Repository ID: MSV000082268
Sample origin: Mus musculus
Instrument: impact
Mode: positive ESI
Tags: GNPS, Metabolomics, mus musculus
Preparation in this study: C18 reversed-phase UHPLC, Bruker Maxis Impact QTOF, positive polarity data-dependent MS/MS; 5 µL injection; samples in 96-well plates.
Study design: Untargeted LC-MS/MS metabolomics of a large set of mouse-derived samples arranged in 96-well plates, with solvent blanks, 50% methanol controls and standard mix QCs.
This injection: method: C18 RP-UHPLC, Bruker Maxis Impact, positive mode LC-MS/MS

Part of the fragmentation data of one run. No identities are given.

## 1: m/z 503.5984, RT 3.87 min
86.0937 28
110.0687 31
120.0773 100
129.0984 39
169.1280 21
217.1273 22
219.1438 38
231.1181 72
326.1634 26
435.2609 22

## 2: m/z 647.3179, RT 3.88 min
157.0916 14
183.1442 100
184.1474 14
188.0664 15
205.0939 43
211.1388 85
233.0911 18
318.1740 39
415.2241 100
416.2259 27

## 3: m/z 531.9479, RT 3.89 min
120.0769 100
129.0985 31
141.0978 15
169.0922 16
199.1020 18
217.1274 32
219.1435 52
227.0964 33
247.1374 19
326.1628 15

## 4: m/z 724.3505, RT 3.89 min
86.0938 20
120.0772 21
169.1284 58
187.1393 20
197.1227 51
215.1330 26
233.1427 100
285.1125 18
326.1623 60
542.7374 24

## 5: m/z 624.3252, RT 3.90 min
86.0937 5
116.0673 5
183.1077 11
201.1179 35
228.1277 5
229.1121 11
244.0860 6
322.1797 6
539.9908 11
622.0129 100

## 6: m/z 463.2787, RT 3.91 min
86.0938 21
120.0768 100
121.0801 10
191.1124 96
192.1154 12
219.1065 43
220.1090 6
233.1582 11
245.1793 25
261.1523 4

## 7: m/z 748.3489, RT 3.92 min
183.1438 58
185.0865 15
203.0962 13
205.0914 16
211.1380 56
316.1243 15
318.1722 26
415.2226 100
416.2263 26
546.2599 16

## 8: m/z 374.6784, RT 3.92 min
130.0830 20
141.0622 17
144.0757 19
146.0551 63
157.0908 17
159.0864 52
175.1033 32
185.0871 43
188.0647 100
203.0993 24

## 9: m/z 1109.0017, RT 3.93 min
183.1438 12
211.1382 19
212.0970 31
415.2227 78
416.2260 19
845.3873 12
950.9324 46
951.4340 40
951.9356 24
1109.0022 100

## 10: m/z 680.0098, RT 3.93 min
120.0767 100
217.1275 30
219.1073 21
219.1426 60
227.0964 33
235.1019 22
245.1796 18
247.1366 39
326.1629 18
358.1874 21

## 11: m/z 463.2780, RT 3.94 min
86.0935 23
120.0766 100
121.0798 10
132.0972 3
191.1120 80
192.1149 10
219.1061 32
220.1092 5
233.1574 9
245.1785 16

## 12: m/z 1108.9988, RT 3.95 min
183.1436 15
211.1376 22
212.0966 38
415.2219 91
416.2250 22
845.3860 13
950.9307 51
951.4320 45
951.9332 26
1108.9994 100

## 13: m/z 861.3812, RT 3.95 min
136.0713 21
157.0918 10
185.0860 24
253.1105 16
299.1303 42
327.1243 52
328.1273 11
350.1606 100
351.1637 21
426.1897 14

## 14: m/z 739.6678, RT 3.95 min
146.0556 12
159.0858 17
183.1438 34
184.1017 13
188.0645 100
189.0685 12
205.0905 41
211.1377 16
212.0965 57
415.2219 22

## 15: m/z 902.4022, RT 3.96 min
120.0769 13
207.1064 11
227.0959 23
235.1005 39
358.1868 100
359.1893 19
382.1647 46
383.1669 11
521.2446 17
902.4022 9

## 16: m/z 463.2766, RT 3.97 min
86.0934 44
110.0674 42
120.0761 100
129.0972 24
191.1111 73
219.1068 33
231.1165 45
233.1556 22
288.1931 20
435.2559 26

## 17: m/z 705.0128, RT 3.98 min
120.0761 100
199.1011 27
217.1261 61
219.1413 86
227.0951 69
245.1200 31
247.1351 62
297.1505 33
326.1584 40
327.1599 40

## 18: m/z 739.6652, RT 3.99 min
70.0622 15
185.0867 21
188.0647 30
217.1256 37
226.1478 23
233.0880 26
245.1194 16
263.1303 100
264.1344 18
714.3574 13

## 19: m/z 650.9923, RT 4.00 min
120.0755 100
141.0958 15
169.0902 19
199.0995 17
217.1248 35
219.1403 88
227.0935 37
245.1186 15
247.1343 42
326.1582 20

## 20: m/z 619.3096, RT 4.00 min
120.0754 74
217.1248 31
219.1404 100
220.1436 15
227.0937 37
245.1188 20
247.1342 59
326.1584 33
351.1890 25
460.7293 19

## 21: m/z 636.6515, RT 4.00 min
110.0661 18
226.1092 17
244.0846 17
266.1138 31
323.1326 25
355.1471 18
395.6804 16
408.2190 27
436.2126 100
437.2155 23

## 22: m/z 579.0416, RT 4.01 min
120.0754 100
129.0963 19
199.0991 15
217.1243 26
219.1401 11
227.0931 30
234.1354 14
267.1376 36
295.1321 25
326.1580 10

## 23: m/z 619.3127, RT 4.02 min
120.0759 86
204.1269 16
217.1256 34
219.1412 100
220.1441 16
227.0943 44
245.1196 22
247.1351 55
326.1596 37
351.1903 27

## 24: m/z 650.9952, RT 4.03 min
120.0756 100
141.0967 16
169.0907 21
199.1006 19
217.1253 36
219.1412 95
227.0942 40
245.1194 16
247.1351 42
326.1588 20

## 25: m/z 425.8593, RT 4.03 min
84.0785 10
120.0759 100
121.0794 11
204.1254 9
326.1334 23
335.1444 9
358.1480 13
399.6662 21
400.1665 20
413.6633 11

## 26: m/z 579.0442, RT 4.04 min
120.0759 100
129.0967 22
136.0707 20
217.1261 31
227.0936 30
267.1391 33
295.1338 24
342.1915 18
404.7126 40
405.2109 25

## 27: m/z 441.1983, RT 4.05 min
117.0318 5
145.0263 35
146.0303 4
149.0574 4
177.0524 100
178.0558 11
248.1248 2
265.1507 7

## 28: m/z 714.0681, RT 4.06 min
129.1004 97
130.0629 30
159.0894 100
200.1373 34
298.1167 29
315.1431 23
620.8373 54
621.3358 32
677.3776 48
677.8790 36

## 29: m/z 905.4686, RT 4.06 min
217.1314 13
227.0998 16
245.1259 13
247.1397 11
344.1789 100
345.1806 16
588.2971 55
589.3005 20
659.3342 18
905.4677 22

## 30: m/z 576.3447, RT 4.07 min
86.0956 32
120.0792 32
155.0797 26
183.1474 36
231.1686 35
342.2007 38
390.7264 53
391.2281 31
404.7235 100
405.2244 56
